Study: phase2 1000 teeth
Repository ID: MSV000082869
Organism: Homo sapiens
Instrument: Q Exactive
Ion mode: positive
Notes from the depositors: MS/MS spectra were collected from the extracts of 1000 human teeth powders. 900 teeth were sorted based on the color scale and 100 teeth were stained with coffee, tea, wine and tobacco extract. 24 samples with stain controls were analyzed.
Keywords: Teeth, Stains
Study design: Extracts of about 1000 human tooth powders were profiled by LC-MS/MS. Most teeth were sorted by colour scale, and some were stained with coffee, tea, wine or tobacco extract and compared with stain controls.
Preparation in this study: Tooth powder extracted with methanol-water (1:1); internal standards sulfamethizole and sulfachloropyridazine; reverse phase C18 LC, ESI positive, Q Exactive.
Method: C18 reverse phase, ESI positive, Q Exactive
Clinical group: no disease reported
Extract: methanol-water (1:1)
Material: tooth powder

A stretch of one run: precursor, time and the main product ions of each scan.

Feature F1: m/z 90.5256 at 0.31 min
strong (>30%): 79.0178 88.0230
weak (<5%): 81.0330

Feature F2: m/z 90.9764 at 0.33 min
strong (>30%): 79.0179 88.0230
medium (5-30%): 90.9764

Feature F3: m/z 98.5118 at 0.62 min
strong (>30%): 87.0040
medium (5-30%): 77.9988 81.0335 90.9475 96.0092
weak (<5%): 80.0494 82.0651

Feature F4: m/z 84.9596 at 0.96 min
strong (>30%): 84.9596
medium (5-30%): 85.0284 85.0395 85.0760
weak (<5%): 85.0477 85.0647 85.0842

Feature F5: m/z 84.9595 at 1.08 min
strong (>30%): 84.9596
medium (5-30%): 85.0283 85.0394 85.0469 85.0645 85.0759
weak (<5%): 85.0841

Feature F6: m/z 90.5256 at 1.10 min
strong (>30%): 79.0178 88.0230

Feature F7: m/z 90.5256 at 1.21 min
strong (>30%): 79.0178 88.0230

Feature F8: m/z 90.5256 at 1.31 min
strong (>30%): 79.0179 88.0229
weak (<5%): 75.9800

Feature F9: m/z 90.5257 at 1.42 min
strong (>30%): 79.0179 88.0231

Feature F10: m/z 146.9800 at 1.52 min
strong (>30%): 123.9641
medium (5-30%): 105.9535
weak (<5%): 130.0648 146.9800

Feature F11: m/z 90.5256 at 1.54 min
strong (>30%): 79.0178 88.0230
weak (<5%): 85.0180 86.9655

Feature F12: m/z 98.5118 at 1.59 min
strong (>30%): 87.0039
medium (5-30%): 77.9987 90.9475 96.0091

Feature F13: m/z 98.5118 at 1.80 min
strong (>30%): 87.0039
medium (5-30%): 77.9987 90.9475 96.0090

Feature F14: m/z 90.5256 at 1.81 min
strong (>30%): 79.0178 88.0229

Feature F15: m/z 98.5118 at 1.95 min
strong (>30%): 87.0039
medium (5-30%): 77.9988 90.9475 96.0091

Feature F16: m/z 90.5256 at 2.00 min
strong (>30%): 79.0179 88.0230
medium (5-30%): 88.0037

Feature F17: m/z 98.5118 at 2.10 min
strong (>30%): 87.0039
medium (5-30%): 77.9986 90.9475 96.0090

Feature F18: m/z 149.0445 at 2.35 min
strong (>30%): 149.0445
medium (5-30%): 75.0260 91.0572 93.0364 121.9659 132.0521
weak (<5%): 93.0696 104.0570 107.0851 107.9498 121.0644 121.1010 125.9607 130.9657 131.0483 133.0127 134.0205 136.0004

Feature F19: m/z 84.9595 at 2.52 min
strong (>30%): 84.9596
medium (5-30%): 85.0283 85.0398 85.0760
weak (<5%): 85.0474 85.0644 85.0839

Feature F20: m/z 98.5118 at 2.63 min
strong (>30%): 87.0039
medium (5-30%): 77.9989 90.9475 96.0090

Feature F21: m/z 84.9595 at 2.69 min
strong (>30%): 84.9596
medium (5-30%): 85.0283 85.0395 85.0760
weak (<5%): 85.0473 85.0647 85.0839

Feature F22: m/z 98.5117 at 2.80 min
strong (>30%): 87.0039
medium (5-30%): 77.9987 90.9474 96.0092
weak (<5%): 81.0698

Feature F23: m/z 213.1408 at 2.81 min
strong (>30%): 213.1411
medium (5-30%): 129.0475 145.0424 179.0994 195.1306 197.1099
weak (<5%): 81.0699 88.0755 95.0156 95.0851 107.0851 113.0164 121.1008 131.0266 135.1162 147.0217 177.1629 195.0936

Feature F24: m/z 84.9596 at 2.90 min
strong (>30%): 84.9596
medium (5-30%): 85.0282 85.0395 85.0759
weak (<5%): 85.0649 85.0841

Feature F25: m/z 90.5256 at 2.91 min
strong (>30%): 79.0178 88.0230

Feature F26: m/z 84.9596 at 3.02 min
strong (>30%): 84.9597
medium (5-30%): 85.0283 85.0396 85.0647 85.0759
weak (<5%): 85.0842

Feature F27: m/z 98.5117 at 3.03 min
strong (>30%): 87.0039
medium (5-30%): 77.9987 90.9476 96.0092

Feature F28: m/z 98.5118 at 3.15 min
strong (>30%): 87.0039
medium (5-30%): 77.9987 90.9475 96.0091
weak (<5%): 81.0699

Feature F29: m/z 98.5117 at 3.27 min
strong (>30%): 87.0039
medium (5-30%): 77.9987 90.9476 96.0091
weak (<5%): 81.0698

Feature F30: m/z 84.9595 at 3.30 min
strong (>30%): 84.9597
medium (5-30%): 85.0284 85.0396 85.0759 85.0840
weak (<5%): 85.0473 85.0651

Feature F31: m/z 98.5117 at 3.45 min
strong (>30%): 87.0039
medium (5-30%): 77.9988 90.9475 96.0093
weak (<5%): 81.0448 81.0701

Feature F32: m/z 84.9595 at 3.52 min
strong (>30%): 84.9597
medium (5-30%): 85.0283 85.0395 85.0647 85.0759 85.0841
weak (<5%): 85.0475

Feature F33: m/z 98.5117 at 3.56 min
strong (>30%): 87.0039
medium (5-30%): 90.9475 96.0089
weak (<5%): 77.9988 81.0449 81.0697

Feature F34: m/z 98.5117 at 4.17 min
strong (>30%): 87.0040
medium (5-30%): 77.9989 81.0447 90.9475 96.0090
weak (<5%): 88.0052

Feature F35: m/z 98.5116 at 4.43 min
strong (>30%): 87.0039
medium (5-30%): 77.9989 81.0699 90.9475 96.0093
weak (<5%): 75.9756 81.0446 82.0651

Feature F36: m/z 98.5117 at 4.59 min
strong (>30%): 87.0039
medium (5-30%): 90.9476 96.0091
weak (<5%): 77.9988 81.0448 81.0696

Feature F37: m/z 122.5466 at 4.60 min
strong (>30%): 79.0179 88.0230
weak (<5%): 95.0488

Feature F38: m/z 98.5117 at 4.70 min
strong (>30%): 87.0039
medium (5-30%): 77.9987 81.0446 90.9475 96.0091

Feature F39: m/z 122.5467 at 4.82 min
strong (>30%): 79.0179 88.0231
weak (<5%): 95.0489

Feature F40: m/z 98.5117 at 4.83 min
strong (>30%): 87.0039
medium (5-30%): 77.9986 81.0447 90.9475 96.0091

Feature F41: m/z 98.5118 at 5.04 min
strong (>30%): 87.0040
medium (5-30%): 77.9985 81.0447 90.9475 96.0093

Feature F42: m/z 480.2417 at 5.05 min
strong (>30%): 91.0541 480.2420
medium (5-30%): 352.2031 388.1797
weak (<5%): 116.1066 301.1114 308.2942 444.2663

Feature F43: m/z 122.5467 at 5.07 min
strong (>30%): 79.0179 88.0231
weak (<5%): 94.0649 95.0489

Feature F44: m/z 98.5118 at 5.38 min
strong (>30%): 81.0447 87.0039
medium (5-30%): 77.9985 82.9043 90.9475

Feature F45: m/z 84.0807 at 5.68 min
strong (>30%): 84.0444 84.0808
medium (5-30%): 84.0554 84.0638

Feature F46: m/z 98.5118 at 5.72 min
strong (>30%): 87.0037
medium (5-30%): 81.0448 90.9474 92.0900

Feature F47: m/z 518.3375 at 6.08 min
strong (>30%): 319.1085 375.1712 431.2335
medium (5-30%): 263.0460 487.2959 518.3381

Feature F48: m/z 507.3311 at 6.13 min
strong (>30%): 321.1147 377.1775 378.1804 433.2401 434.2429 490.3053
medium (5-30%): 264.0493 265.0515 266.0544 320.1122 322.1168 376.1746
weak (<5%): 263.0454 319.1096 375.1714 432.2352

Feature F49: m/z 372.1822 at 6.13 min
strong (>30%): 91.0572 121.9659 286.0091 356.0699
medium (5-30%): 92.0567 92.0611 144.9818 162.9687 268.9777 269.9777 285.0087 300.0613 303.0192 304.0195
weak (<5%): 103.9552 114.0731 205.0281 231.1166

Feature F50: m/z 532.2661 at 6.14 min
strong (>30%): 319.1084 375.1712 431.2335 487.2958
medium (5-30%): 263.0459 532.2640

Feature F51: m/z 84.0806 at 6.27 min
strong (>30%): 84.0807
weak (<5%): 82.1073

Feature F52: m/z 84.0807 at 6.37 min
strong (>30%): 84.0807
weak (<5%): 80.9097

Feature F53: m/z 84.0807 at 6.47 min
strong (>30%): 84.0443 84.0808
medium (5-30%): 84.0557 84.0637

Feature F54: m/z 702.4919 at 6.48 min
strong (>30%): 184.0729 259.1684
medium (5-30%): 86.0962 185.0749 267.1228 527.3005
weak (<5%): 201.9229 203.1066 260.1714 323.1858 342.0703 489.2495

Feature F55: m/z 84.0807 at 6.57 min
strong (>30%): 84.0444 84.0807
medium (5-30%): 84.0558 84.0635

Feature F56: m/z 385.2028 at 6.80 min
strong (>30%): 121.9658 173.0383 187.0538 201.0694 215.0860 217.1008 229.1003 243.1164 245.0596 257.1322 271.1465 285.1630
medium (5-30%): 103.9555 188.0492 216.0930 300.1864 339.3442 344.1754

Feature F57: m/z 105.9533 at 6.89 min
strong (>30%): 79.0544 88.0756 105.9535
medium (5-30%): 85.0037

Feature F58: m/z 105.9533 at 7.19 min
strong (>30%): 88.0755 98.1279

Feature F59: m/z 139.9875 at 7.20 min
strong (>30%): 116.9716
medium (5-30%): 98.9611
weak (<5%): 98.0713 98.9837 99.0551 112.0749 114.0884

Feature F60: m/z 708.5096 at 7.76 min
strong (>30%): 439.2020 495.2645 551.3269 607.3900 663.4506
medium (5-30%): 327.0765 383.1396
weak (<5%): 439.2619

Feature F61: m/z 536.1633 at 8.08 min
strong (>30%): 299.0605
medium (5-30%): 91.0571 149.0445 167.0550 239.0945 281.0496 283.0292 344.9750 359.0274 415.0352
weak (<5%): 221.0844 223.0640 225.0425 503.1047

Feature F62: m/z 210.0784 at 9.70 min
strong (>30%): 168.0763 210.0786
medium (5-30%): 136.1116 150.0658 192.1192
weak (<5%): 128.0699 151.0689 151.0856 192.1007 194.0986

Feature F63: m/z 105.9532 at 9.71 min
strong (>30%): 105.9535
medium (5-30%): 82.9378
weak (<5%): 78.4706

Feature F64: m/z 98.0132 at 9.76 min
strong (>30%): 87.0039 90.9474
medium (5-30%): 77.9987 96.0091
weak (<5%): 86.0063

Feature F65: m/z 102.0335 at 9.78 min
strong (>30%): 79.0179 88.0230
weak (<5%): 91.0010

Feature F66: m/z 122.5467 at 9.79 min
strong (>30%): 79.0178 88.0230

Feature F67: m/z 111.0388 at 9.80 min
strong (>30%): 88.0040 97.0093
medium (5-30%): 79.0178 87.0039
weak (<5%): 77.9986 78.9986 90.9474 94.0286 96.0090 99.0132

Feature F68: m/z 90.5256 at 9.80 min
strong (>30%): 79.0179 88.0230
medium (5-30%): 88.0041

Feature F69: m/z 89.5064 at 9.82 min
strong (>30%): 87.0039
medium (5-30%): 77.9987

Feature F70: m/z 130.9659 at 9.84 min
strong (>30%): 87.0039 113.9633
medium (5-30%): 77.9987
weak (<5%): 88.0039 90.9474 96.0090 99.0134 107.9500 125.9605

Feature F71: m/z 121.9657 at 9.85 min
strong (>30%): 79.0179 88.0230 121.9658
weak (<5%): 103.9553

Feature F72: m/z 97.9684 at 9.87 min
strong (>30%): 87.0039 90.9475
medium (5-30%): 77.9988 86.0062 96.0090
